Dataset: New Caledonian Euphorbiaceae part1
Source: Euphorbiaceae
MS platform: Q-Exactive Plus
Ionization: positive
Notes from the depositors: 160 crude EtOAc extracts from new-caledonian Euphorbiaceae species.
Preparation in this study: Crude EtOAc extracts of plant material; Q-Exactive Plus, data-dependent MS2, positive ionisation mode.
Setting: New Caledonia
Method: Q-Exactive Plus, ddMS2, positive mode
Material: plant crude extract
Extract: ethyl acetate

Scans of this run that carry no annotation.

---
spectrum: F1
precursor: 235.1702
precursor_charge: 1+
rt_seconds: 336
ms2:
  57.0708: 366
  81.0705: 18
  95.0863: 24
  107.0862: 12
  119.0859: 15
  123.0450: 22
  161.1332: 27
  179.1073: 446
  180.1104: 37
  189.1647: 13
  219.1385: 17
  235.1700: 1000

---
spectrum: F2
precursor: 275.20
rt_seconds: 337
ms2:
  55.0552: 302
  79.0552: 325
  81.0708: 413
  91.0550: 466
  93.0708: 442
  95.0864: 352
  105.0707: 833
  107.0863: 365
  119.0863: 823
  121.1019: 311
  133.1020: 823
  145.1020: 383
  147.1175: 728
  275.2016: 1000

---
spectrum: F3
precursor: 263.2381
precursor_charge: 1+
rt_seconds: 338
ms2:
  67.0551: 584
  69.0708: 206
  81.0707: 959
  83.0863: 214
  93.0706: 237
  95.0863: 1000
  107.0863: 199
  109.1018: 641
  121.1017: 271
  123.1174: 267
  133.1018: 239
  147.1172: 186
  245.2273: 221
  263.2376: 255

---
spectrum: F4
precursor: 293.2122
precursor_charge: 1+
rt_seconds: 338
ms2:
  67.0549: 492
  71.0863: 1000
  79.0549: 314
  81.0705: 552
  91.0549: 381
  93.0705: 486
  95.0861: 468
  99.0811: 479
  119.0855: 339
  133.1015: 314
  151.1120: 635
  161.0963: 521
  177.1279: 812
  293.2116: 310

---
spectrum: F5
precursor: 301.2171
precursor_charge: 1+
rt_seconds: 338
ms2:
  107.0860: 407
  119.0859: 315
  121.1014: 627
  123.1173: 310
  131.0855: 350
  133.1012: 317
  135.1170: 469
  137.0961: 314
  145.1014: 421
  149.0962: 381
  151.1120: 1000
  163.1118: 720
  185.1328: 357
  301.2164: 740

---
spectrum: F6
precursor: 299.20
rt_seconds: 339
ms2:
  81.0703: 134
  99.0807: 84
  147.0802: 1000
  148.0834: 50
  159.0802: 55
  161.0959: 113
  173.0958: 57
  187.1115: 120
  199.1115: 232
  201.1271: 603
  215.1424: 53
  225.1274: 58
  241.1586: 83
  299.2000: 262

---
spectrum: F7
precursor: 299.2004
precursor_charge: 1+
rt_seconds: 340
ms2:
  81.0703: 172
  99.0807: 90
  121.1012: 86
  147.0802: 1000
  148.0835: 183
  151.1116: 87
  161.0959: 129
  187.1115: 117
  199.1115: 179
  200.1149: 76
  201.1272: 557
  202.1305: 161
  241.1584: 78
  299.1999: 219

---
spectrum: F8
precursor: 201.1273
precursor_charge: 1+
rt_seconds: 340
ms2:
  121.0648: 32
  131.0854: 78
  145.0646: 55
  145.1010: 98
  147.0802: 30
  159.0802: 296
  159.1166: 47
  160.0880: 51
  172.0880: 120
  173.0958: 190
  173.1322: 77
  186.1037: 116
  199.1115: 30
  201.1271: 1000

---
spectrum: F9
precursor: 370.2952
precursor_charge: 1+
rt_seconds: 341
ms2:
  60.0452: 173
  67.0550: 92
  69.0707: 92
  74.0608: 975
  79.0549: 65
  81.0706: 110
  93.0704: 80
  95.0497: 53
  95.0861: 86
  107.0860: 68
  109.1018: 55
  116.0711: 1000
  151.1122: 57
  292.2635: 75

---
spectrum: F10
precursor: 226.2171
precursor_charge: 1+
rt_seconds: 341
ms2:
  57.0708: 338
  63.9466: 296
  69.0707: 1000
  71.0864: 225
  83.0864: 630
  95.0863: 308
  97.1019: 547
  100.0764: 237
  109.1019: 266
  111.1175: 277
  121.1018: 252
  135.1175: 286
  191.1803: 291
  226.2176: 290

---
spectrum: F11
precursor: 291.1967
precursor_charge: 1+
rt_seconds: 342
ms2:
  55.0188: 44
  67.0551: 42
  69.0707: 41
  81.0707: 66
  91.0550: 41
  93.0706: 44
  97.0656: 46
  119.0863: 55
  147.0812: 57
  161.0970: 56
  175.1125: 44
  249.1496: 175
  273.1865: 128
  291.1967: 1000

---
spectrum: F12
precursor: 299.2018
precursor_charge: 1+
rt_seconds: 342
ms2:
  69.0708: 40
  81.0708: 159
  99.0811: 70
  147.0810: 1000
  148.0845: 46
  161.0972: 102
  173.0970: 64
  187.1122: 114
  199.1124: 234
  201.1282: 571
  215.1434: 45
  225.1280: 68
  241.1600: 79
  299.2013: 248

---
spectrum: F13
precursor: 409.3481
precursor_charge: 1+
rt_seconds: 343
ms2:
  81.0706: 304
  95.0862: 751
  107.0861: 529
  109.1018: 478
  121.1017: 557
  133.1016: 320
  149.1329: 585
  163.1485: 378
  175.1486: 399
  177.1643: 796
  187.1487: 319
  189.1643: 332
  203.1800: 1000
  205.1593: 581

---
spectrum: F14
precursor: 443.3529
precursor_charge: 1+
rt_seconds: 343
ms2:
  95.0861: 160
  109.1017: 110
  121.1014: 130
  135.1170: 208
  175.1484: 181
  177.1640: 247
  189.1639: 179
  217.1589: 177
  231.1746: 332
  235.1697: 173
  271.2058: 118
  407.3312: 198
  425.3421: 370
  443.3527: 1000

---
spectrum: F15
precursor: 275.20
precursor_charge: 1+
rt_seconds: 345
ms2:
  67.0548: 404
  79.0547: 379
  81.0702: 480
  91.0545: 604
  93.0702: 375
  95.0857: 376
  105.0701: 1000
  107.0493: 315
  107.0857: 378
  119.0856: 973
  133.1011: 746
  147.1166: 542
  149.0961: 334
  275.2003: 929

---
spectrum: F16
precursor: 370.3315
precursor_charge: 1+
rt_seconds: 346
ms2:
  60.0450: 1000
  67.0548: 101
  69.0705: 73
  74.0606: 94
  79.0546: 53
  81.0703: 136
  83.0861: 60
  93.0701: 56
  95.0858: 140
  109.1012: 69
  116.1071: 449
  121.1012: 67
  280.2634: 161
  298.2741: 85

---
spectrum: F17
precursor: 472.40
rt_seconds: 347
ms2:
  60.0450: 1000
  81.0702: 133
  95.0858: 258
  107.0858: 139
  109.1014: 196
  121.1011: 145
  189.1634: 238
  198.1489: 265
  216.1594: 504
  217.1594: 141
  235.1690: 140
  282.2787: 354
  300.2896: 170
  425.3397: 130

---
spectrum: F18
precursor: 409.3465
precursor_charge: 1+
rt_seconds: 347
ms2:
  95.0858: 710
  107.0857: 517
  109.1013: 415
  121.1012: 515
  133.1010: 280
  147.1166: 285
  149.1323: 592
  163.1479: 374
  175.1479: 383
  177.1635: 709
  187.1479: 279
  189.1634: 286
  203.1792: 1000
  205.1584: 550

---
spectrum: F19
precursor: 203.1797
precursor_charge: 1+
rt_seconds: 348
ms2:
  69.0705: 109
  81.0705: 146
  93.0704: 95
  95.0860: 319
  105.0702: 402
  107.0858: 210
  109.1015: 306
  119.0858: 355
  121.1014: 142
  133.1013: 1000
  147.1168: 594
  161.1324: 269
  175.1483: 119
  203.1795: 802

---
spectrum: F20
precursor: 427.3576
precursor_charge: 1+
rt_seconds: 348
ms2:
  81.0704: 452
  95.0859: 1000
  107.0858: 488
  109.1015: 739
  119.0857: 466
  121.1015: 750
  135.1169: 581
  147.1168: 521
  149.1326: 623
  163.1483: 533
  175.1482: 721
  177.1639: 585
  189.1639: 656
  203.1796: 892

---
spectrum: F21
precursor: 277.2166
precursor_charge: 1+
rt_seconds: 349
ms2:
  67.0549: 440
  69.0706: 237
  71.0862: 293
  79.0548: 497
  81.0705: 628
  93.0704: 1000
  95.0860: 475
  105.0703: 242
  107.0859: 731
  109.1015: 240
  121.1015: 578
  135.1170: 743
  149.1327: 269
  277.2165: 416

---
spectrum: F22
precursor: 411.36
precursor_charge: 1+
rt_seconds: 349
ms2:
  81.0705: 442
  95.0860: 1000
  107.0859: 677
  109.1015: 535
  121.1014: 723
  135.1169: 349
  149.1326: 598
  163.1482: 402
  175.1483: 416
  177.1640: 672
  178.1672: 465
  203.1796: 723
  204.1829: 702
  205.1587: 385

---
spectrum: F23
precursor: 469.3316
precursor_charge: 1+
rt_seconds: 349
ms2:
  95.0859: 121
  107.0859: 118
  109.1015: 180
  121.1014: 136
  125.0600: 103
  133.1013: 121
  135.1170: 116
  139.0755: 270
  149.1326: 233
  187.1483: 89
  189.1275: 153
  215.1432: 243
  233.1538: 1000
  234.1565: 106

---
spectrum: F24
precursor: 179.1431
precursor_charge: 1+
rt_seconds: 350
ms2:
  67.0549: 853
  79.0548: 604
  81.0704: 1000
  83.0497: 363
  83.0860: 218
  91.0547: 456
  93.0703: 415
  95.0859: 819
  97.0652: 408
  105.0702: 263
  119.0857: 393
  133.1012: 285
  161.1325: 269
  179.1430: 708

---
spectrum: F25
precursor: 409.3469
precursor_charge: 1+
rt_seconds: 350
ms2:
  81.0703: 260
  95.0858: 750
  107.0857: 546
  109.1014: 384
  121.1013: 531
  133.1011: 305
  147.1169: 304
  149.1324: 650
  163.1479: 406
  175.1480: 391
  177.1636: 745
  189.1637: 361
  203.1793: 1000
  205.1587: 632

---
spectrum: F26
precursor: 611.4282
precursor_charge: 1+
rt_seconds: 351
ms2:
  53.0085: 30
  297.0968: 63
  311.1147: 38
  313.1308: 132
  317.2086: 1000
  318.2114: 33
  335.2061: 768
  336.2090: 108
  353.2169: 162
  465.2294: 49
  467.2498: 35
  481.2584: 128
  483.2801: 185
  547.2897: 49

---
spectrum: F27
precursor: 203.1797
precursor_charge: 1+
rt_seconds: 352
ms2:
  69.0706: 133
  81.0704: 260
  93.0703: 110
  95.0860: 434
  105.0703: 447
  107.0860: 237
  109.1016: 311
  119.0858: 416
  121.1015: 179
  133.1013: 1000
  147.1170: 767
  161.1326: 263
  175.1486: 111
  203.1797: 872

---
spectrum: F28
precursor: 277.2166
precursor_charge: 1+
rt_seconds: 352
ms2:
  55.0549: 155
  67.0548: 274
  69.0705: 178
  71.0861: 205
  79.0547: 461
  81.0704: 487
  93.0702: 1000
  95.0859: 320
  105.0702: 181
  107.0858: 650
  121.1013: 496
  135.1168: 613
  149.1324: 234
  277.2157: 199

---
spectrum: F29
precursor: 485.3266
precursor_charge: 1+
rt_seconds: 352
ms2:
  89.0600: 174
  95.0859: 210
  119.0855: 156
  121.1013: 153
  135.1168: 132
  173.1322: 198
  175.1488: 251
  187.1484: 149
  189.1635: 206
  233.1535: 150
  421.3097: 149
  467.3151: 1000
  468.3183: 187
  485.3314: 238

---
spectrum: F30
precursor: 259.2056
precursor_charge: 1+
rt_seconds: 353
ms2:
  105.0702: 964
  117.0700: 369
  129.0699: 322
  131.0854: 427
  143.0854: 695
  147.1168: 699
  157.1011: 277
  161.1323: 1000
  173.1323: 583
  185.1325: 459
  189.1273: 506
  199.1479: 466
  241.1946: 261
  259.2052: 439

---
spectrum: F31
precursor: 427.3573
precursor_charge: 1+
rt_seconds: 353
ms2:
  64.0007: 447
  81.0704: 518
  95.0859: 1000
  107.0859: 608
  109.1015: 807
  119.0856: 486
  121.1014: 688
  135.1170: 576
  149.1327: 515
  161.1324: 432
  175.1479: 572
  189.1641: 428
  203.1797: 421
  205.1586: 430

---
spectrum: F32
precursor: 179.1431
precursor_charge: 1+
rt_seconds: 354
ms2:
  67.0549: 754
  79.0547: 546
  81.0704: 1000
  83.0496: 390
  91.0546: 454
  93.0703: 499
  95.0859: 911
  97.0651: 405
  105.0701: 330
  119.0857: 461
  133.1014: 339
  155.9747: 560
  161.1324: 376
  179.1431: 862

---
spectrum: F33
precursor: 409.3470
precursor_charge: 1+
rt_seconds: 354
ms2:
  81.0703: 299
  95.0859: 895
  107.0858: 1000
  109.1014: 514
  121.1013: 547
  133.1011: 328
  135.1168: 328
  149.1324: 423
  163.1480: 336
  175.1481: 410
  177.1637: 842
  187.1480: 303
  203.1793: 646
  205.1587: 798

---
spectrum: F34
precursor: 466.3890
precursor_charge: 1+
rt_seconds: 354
ms2:
  60.0451: 1000
  67.0549: 78
  69.0704: 68
  74.0606: 68
  81.0704: 111
  93.0703: 171
  95.0859: 174
  107.0859: 80
  109.1016: 77
  133.1013: 125
  135.1169: 103
  212.1644: 206
  280.2635: 203
  298.2740: 134

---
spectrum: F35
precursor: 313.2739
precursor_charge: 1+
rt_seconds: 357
ms2:
  55.0550: 99
  57.0342: 315
  57.0706: 1000
  67.0549: 152
  69.0705: 179
  71.0862: 781
  81.0704: 235
  83.0860: 213
  85.1017: 444
  89.0602: 66
  95.0860: 370
  97.1016: 108
  109.1015: 181
  313.2744: 109

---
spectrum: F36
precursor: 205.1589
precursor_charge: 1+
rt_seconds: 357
ms2:
  69.0705: 271
  83.0860: 67
  93.0703: 131
  95.0860: 61
  107.0858: 258
  109.1014: 68
  121.1013: 1000
  122.1046: 53
  135.1168: 116
  147.1169: 49
  149.0960: 73
  163.1117: 343
  163.1481: 87
  205.1587: 235

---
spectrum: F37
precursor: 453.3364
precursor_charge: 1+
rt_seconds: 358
ms2:
  95.0859: 803
  107.0859: 448
  109.1014: 538
  119.0857: 848
  121.1014: 595
  133.1012: 560
  135.1168: 399
  161.1324: 439
  175.1481: 477
  187.1481: 976
  189.1638: 661
  201.1637: 1000
  215.1790: 412
  407.3318: 466

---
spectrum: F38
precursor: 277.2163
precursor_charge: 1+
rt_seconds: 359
ms2:
  67.0549: 646
  69.0705: 538
  79.0548: 597
  81.0340: 512
  81.0704: 890
  93.0703: 1000
  95.0496: 410
  95.0859: 557
  105.0702: 356
  107.0857: 633
  119.0856: 334
  121.1013: 367
  133.1011: 341
  277.2164: 338

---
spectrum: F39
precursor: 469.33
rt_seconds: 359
ms2:
  63.9861: 476
  95.0860: 465
  107.0860: 322
  119.0857: 486
  121.1013: 342
  133.1013: 331
  135.1169: 336
  175.1482: 1000
  187.1483: 361
  189.1637: 938
  395.2928: 387
  405.3160: 289
  423.3273: 282
  469.3340: 408

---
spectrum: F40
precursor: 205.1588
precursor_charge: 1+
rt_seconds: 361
ms2:
  69.0705: 272
  83.0860: 83
  93.0702: 188
  95.0859: 132
  107.0858: 362
  109.1013: 115
  113.9638: 194
  121.1013: 1000
  135.1168: 166
  149.0959: 115
  149.1324: 110
  163.1116: 607
  163.1480: 107
  205.1586: 302

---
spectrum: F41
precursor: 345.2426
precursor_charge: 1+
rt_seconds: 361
ms2:
  107.0858: 279
  121.1013: 283
  131.0856: 267
  133.1011: 270
  145.1011: 453
  157.1011: 299
  159.1169: 319
  171.1167: 332
  173.1322: 298
  185.1323: 245
  187.1480: 334
  199.1481: 1000
  227.1793: 944
  239.1793: 323

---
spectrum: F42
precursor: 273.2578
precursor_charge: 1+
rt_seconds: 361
ms2:
  69.0705: 249
  81.0704: 202
  95.0859: 220
  107.0858: 236
  109.1014: 202
  121.1011: 170
  123.1171: 89
  135.1166: 115
  149.1324: 349
  163.1480: 1000
  177.1637: 93
  191.1794: 97
  203.1789: 88
  217.1954: 92

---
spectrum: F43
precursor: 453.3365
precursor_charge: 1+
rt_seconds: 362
ms2:
  95.0859: 806
  107.0857: 570
  109.1014: 711
  119.0857: 841
  121.1009: 673
  133.1010: 521
  147.1166: 467
  159.1166: 432
  175.1478: 497
  187.1481: 1000
  189.1639: 723
  201.1641: 785
  215.1790: 475
  407.3312: 768

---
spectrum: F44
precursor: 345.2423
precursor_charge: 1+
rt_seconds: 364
ms2:
  107.0856: 271
  121.1011: 241
  131.0853: 292
  133.1011: 237
  145.1012: 464
  157.1010: 271
  159.1167: 315
  171.1165: 281
  173.1323: 268
  185.1321: 223
  187.1480: 305
  199.1480: 1000
  227.1792: 900
  239.1789: 291

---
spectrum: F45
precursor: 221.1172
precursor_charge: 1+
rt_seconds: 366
ms2:
  69.0705: 38
  137.0596: 172
  148.0517: 59
  151.0752: 77
  163.0752: 169
  165.0545: 83
  174.0674: 146
  175.0752: 119
  177.0908: 46
  178.0623: 103
  179.0701: 165
  188.0831: 94
  203.1066: 165
  221.1170: 1000

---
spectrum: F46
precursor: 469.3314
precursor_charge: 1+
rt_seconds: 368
ms2:
  95.0859: 888
  119.0856: 372
  121.1014: 251
  133.1010: 266
  175.1481: 375
  187.1480: 356
  189.1637: 1000
  190.1668: 231
  205.1586: 260
  217.1586: 505
  233.1535: 549
  423.3261: 779
  424.3295: 538
  469.3311: 893

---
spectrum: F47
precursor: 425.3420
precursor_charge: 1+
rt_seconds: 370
ms2:
  69.0705: 246
  95.0859: 526
  107.0858: 263
  109.1014: 390
  121.1013: 461
  135.1168: 410
  163.1482: 245
  189.1636: 259
  191.1790: 231
  203.1431: 221
  205.1586: 340
  217.1588: 643
  407.3308: 434
  425.3414: 1000

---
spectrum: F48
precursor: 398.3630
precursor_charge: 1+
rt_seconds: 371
ms2:
  60.0450: 1000
  67.0548: 69
  69.0704: 70
  74.0605: 70
  81.0704: 115
  83.0860: 70
  93.0703: 45
  95.0859: 120
  97.1015: 46
  109.1012: 59
  121.1010: 50
  144.1382: 375
  280.2631: 170
  298.2736: 85

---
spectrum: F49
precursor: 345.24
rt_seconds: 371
ms2:
  64.0966: 72
  213.1638: 130
  219.0652: 120
  233.0807: 604
  243.0651: 73
  261.0756: 578
  275.0905: 65
  285.0754: 185
  299.0917: 107
  303.0860: 376
  309.0757: 158
  327.0861: 1000
  328.0895: 113
  330.0732: 449

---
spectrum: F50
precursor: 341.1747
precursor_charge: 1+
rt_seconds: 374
ms2:
  103.0545: 424
  105.0700: 261
  107.0493: 557
  118.9674: 233
  133.0647: 656
  135.0805: 347
  150.0674: 248
  163.0752: 530
  165.0909: 1000
  175.0058: 121
  176.9851: 197
  178.0988: 232
  191.0008: 174
  271.0965: 465

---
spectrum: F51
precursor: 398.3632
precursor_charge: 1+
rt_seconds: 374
ms2:
  57.0705: 83
  60.0450: 1000
  64.0395: 95
  67.0548: 87
  69.0705: 86
  81.0703: 154
  83.0859: 67
  95.0858: 162
  97.1014: 56
  107.0858: 61
  109.1013: 70
  144.1380: 383
  280.2630: 184
  298.2732: 81

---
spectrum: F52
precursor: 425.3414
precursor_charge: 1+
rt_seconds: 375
ms2:
  69.0704: 101
  81.0703: 142
  93.0703: 89
  95.0858: 1000
  107.0858: 94
  109.1014: 164
  119.0855: 83
  121.1012: 128
  123.1166: 76
  133.1008: 78
  135.1167: 134
  137.1327: 87
  149.1322: 82
  189.1632: 95

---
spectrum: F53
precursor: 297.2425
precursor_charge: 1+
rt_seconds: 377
ms2:
  57.0706: 170
  67.0549: 198
  69.0705: 175
  71.0861: 183
  81.0703: 289
  83.0860: 129
  93.0702: 90
  95.0858: 353
  97.1013: 116
  109.1014: 174
  121.1010: 88
  169.1587: 198
  183.1379: 1000
  251.2375: 90

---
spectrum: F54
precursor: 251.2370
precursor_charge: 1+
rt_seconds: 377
ms2:
  57.0342: 318
  57.0706: 322
  67.0548: 330
  69.0705: 300
  71.0861: 290
  81.0704: 567
  83.0860: 172
  91.0580: 131
  93.0703: 152
  95.0859: 1000
  97.1017: 138
  109.1014: 458
  121.1013: 182
  169.1586: 494

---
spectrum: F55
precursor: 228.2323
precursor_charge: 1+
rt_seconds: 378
ms2:
  57.0705: 89
  69.0705: 24
  71.0861: 38
  74.0606: 48
  83.0859: 14
  85.1016: 19
  88.0761: 194
  95.0860: 11
  97.1015: 12
  102.0916: 128
  109.1012: 15
  116.1072: 37
  130.1230: 14
  228.2320: 1000

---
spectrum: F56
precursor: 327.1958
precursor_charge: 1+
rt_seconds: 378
ms2:
  67.0548: 304
  91.0546: 308
  93.0702: 544
  95.0858: 364
  105.0702: 1000
  107.0858: 418
  119.0858: 413
  121.0649: 422
  135.0804: 306
  145.1011: 360
  147.0438: 295
  157.1010: 312
  171.1169: 289
  199.1483: 378

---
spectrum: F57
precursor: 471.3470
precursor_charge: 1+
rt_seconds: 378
ms2:
  95.0859: 933
  107.0858: 563
  109.1015: 744
  119.0856: 476
  121.1013: 599
  135.1168: 582
  175.1483: 559
  187.1485: 574
  189.1634: 716
  201.1634: 677
  203.1792: 363
  205.1586: 459
  407.3302: 376
  425.3415: 1000

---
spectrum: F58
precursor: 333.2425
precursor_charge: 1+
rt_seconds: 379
ms2:
  81.0702: 118
  93.0704: 157
  95.0859: 241
  107.0857: 134
  109.1013: 158
  119.0857: 113
  121.1014: 108
  133.1011: 132
  147.1169: 97
  161.1322: 106
  191.1427: 280
  205.1591: 107
  206.1665: 1000
  259.2051: 118

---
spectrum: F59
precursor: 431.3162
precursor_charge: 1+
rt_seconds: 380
ms2:
  81.0704: 333
  93.0703: 342
  95.0859: 699
  107.0858: 819
  109.1015: 590
  119.0857: 379
  121.1013: 1000
  123.1169: 346
  133.1012: 515
  135.1168: 958
  147.1167: 627
  163.1116: 309
  177.1273: 477
  195.1379: 431

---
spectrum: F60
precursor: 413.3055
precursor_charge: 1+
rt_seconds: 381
ms2:
  95.0858: 502
  99.0444: 392
  107.0858: 534
  119.0856: 360
  121.1013: 489
  133.1012: 1000
  135.1168: 422
  147.1166: 636
  159.1169: 422
  163.1116: 785
  175.1117: 866
  177.1275: 424
  193.1222: 604
  395.2940: 587
